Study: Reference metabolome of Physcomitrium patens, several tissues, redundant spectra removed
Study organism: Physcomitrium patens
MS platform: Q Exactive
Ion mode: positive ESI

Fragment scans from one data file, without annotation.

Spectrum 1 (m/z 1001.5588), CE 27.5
140.844 8
226.762 9
279.308 9
518.913 9
1001.559 100

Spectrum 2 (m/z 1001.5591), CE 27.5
93.553 7
94.155 8
119.452 9
120.680 9
138.250 8
188.408 8
295.012 10
741.585 9
1001.553 100

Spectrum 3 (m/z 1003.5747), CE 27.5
72.078 12
75.949 12
83.998 10
142.056 13
147.012 12
169.861 13
225.106 14
229.838 13
1003.564 100

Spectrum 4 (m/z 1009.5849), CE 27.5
105.903 17
106.876 16
405.134 18
495.771 18
538.182 17
1009.585 100

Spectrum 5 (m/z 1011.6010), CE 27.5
74.076 18
76.091 17
81.942 16
85.029 27
109.983 17
110.092 20
119.891 18
127.904 18
142.171 22
174.043 20
203.975 22
221.973 22
245.775 20
282.797 23
362.931 24
1011.594 100

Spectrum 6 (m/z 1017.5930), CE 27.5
71.074 4
86.097 42
98.985 5
104.107 4
125.000 21
184.073 100
518.324 14

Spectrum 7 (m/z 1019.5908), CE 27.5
81.070 9
85.029 18
91.055 7
93.071 8
95.086 8
97.029 20
127.156 7
201.859 7
312.086 8
329.776 8
405.133 11
465.457 8
527.857 9
540.748 9
577.301 9
1019.588 100

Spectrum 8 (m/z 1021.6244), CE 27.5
71.074 4
86.097 37
98.985 4
104.107 3
125.000 21
184.073 100
520.340 15

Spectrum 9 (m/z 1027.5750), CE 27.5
91.967 7
100.048 7
103.957 6
142.856 7
150.820 9
245.890 9
415.199 10
783.219 8
789.488 10
906.434 10
979.320 11
1027.575 100

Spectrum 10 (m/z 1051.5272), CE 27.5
98.976 24
116.987 26
131.002 24
140.002 28
154.018 18
158.997 23
172.028 23
181.030 14
195.045 15
200.024 33
291.166 16
309.175 22
332.189 56
373.217 15
487.030 16
527.252 100
527.915 14
563.228 24
888.564 15
1008.724 14
1012.998 18
1023.524 15

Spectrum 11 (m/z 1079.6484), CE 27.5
86.097 10
104.107 9
136.120 4
184.074 19
209.039 5
359.069 5
387.254 6
533.884 6
539.318 59
540.322 6
563.319 100
756.116 6

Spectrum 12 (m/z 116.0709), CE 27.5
70.066 100
116.071 14

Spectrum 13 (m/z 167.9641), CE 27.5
56.966 4
67.925 20
82.948 14
102.022 4
103.006 10
108.951 4
121.017 85
122.020 9
122.069 10
123.974 31
125.038 4
125.954 6
126.022 15
139.027 24
143.036 6
143.048 5
144.032 100
145.035 13
162.043 17
163.047 5
166.052 6
167.964 7

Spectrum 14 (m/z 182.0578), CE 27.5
81.045 2
91.054 2
94.114 2
119.049 2
136.075 7
182.058 100

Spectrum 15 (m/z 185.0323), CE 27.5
56.111 65
61.100 69
63.311 68
63.852 77
68.292 71
82.355 100
112.573 85

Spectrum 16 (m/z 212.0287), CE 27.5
56.966 81
69.034 75
83.050 100
130.925 58
199.029 76

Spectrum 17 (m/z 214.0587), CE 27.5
73.029 63
93.972 58
170.200 70
214.060 100

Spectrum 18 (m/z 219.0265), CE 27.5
50.797 77
62.812 67
67.492 62
75.172 72
110.931 75
188.866 100
219.027 90

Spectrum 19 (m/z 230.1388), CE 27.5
55.055 31
56.965 8
57.034 8
58.066 9
60.082 15
69.034 9
69.071 16
71.050 6
72.082 7
81.034 10
83.086 26
84.045 10
85.029 100
86.060 11
91.055 6
100.113 97
102.055 48
103.909 6
127.033 21
184.133 92
189.127 15
230.137 57

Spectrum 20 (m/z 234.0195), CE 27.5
53.846 5
59.263 5
86.739 7
95.938 7
96.069 7
234.020 100

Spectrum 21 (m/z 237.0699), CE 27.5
56.903 17
56.965 31
59.912 18
69.070 25
81.071 23
85.066 20
140.002 22
191.140 24
192.066 100

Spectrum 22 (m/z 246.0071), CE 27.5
51.718 36
56.966 100
69.617 41
75.500 40
75.572 43
75.576 43
90.502 46
115.076 45
198.264 45
218.704 48
229.614 43

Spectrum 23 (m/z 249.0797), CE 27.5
56.965 100
109.955 25
111.850 27
128.120 27
160.070 30

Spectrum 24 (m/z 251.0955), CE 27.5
50.037 10
56.966 35
91.997 14
98.127 14
98.985 100
117.906 14
119.086 12

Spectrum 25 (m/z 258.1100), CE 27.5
60.082 8
86.097 19
98.985 4
104.107 100
125.000 21
184.073 8
258.110 16

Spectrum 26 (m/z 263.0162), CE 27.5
61.085 9
61.903 9
101.009 32
119.019 48
124.025 12
130.935 10
131.019 14
142.035 37
143.019 63
148.158 11
151.099 11
154.035 23
155.020 16
161.030 86
173.030 27
184.045 100
191.040 17
196.045 25
203.040 37
214.056 26
263.018 26

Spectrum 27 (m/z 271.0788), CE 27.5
69.034 17
70.066 26
72.082 29
81.071 17
86.097 33
100.113 15
110.072 26
129.865 19
271.080 100

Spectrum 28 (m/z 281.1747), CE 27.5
56.038 41
67.055 85
69.070 54
78.904 45
91.055 83
93.070 56
95.086 100
105.070 75
106.928 51
107.049 68
107.086 75
109.065 66
135.081 53
147.081 60
161.096 65
173.205 61
179.107 83
207.101 85
225.020 53
281.172 93

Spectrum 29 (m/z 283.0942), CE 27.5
55.055 32
56.966 40
67.055 54
79.055 38
81.034 50
81.070 40
93.070 64
95.086 45
105.071 37
107.086 49
135.116 35
145.102 36
163.112 37
196.769 31
227.127 49
242.035 43
283.095 100

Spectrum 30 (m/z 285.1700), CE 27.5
57.071 33
60.081 100
72.961 26
171.014 94
178.035 49
194.030 97
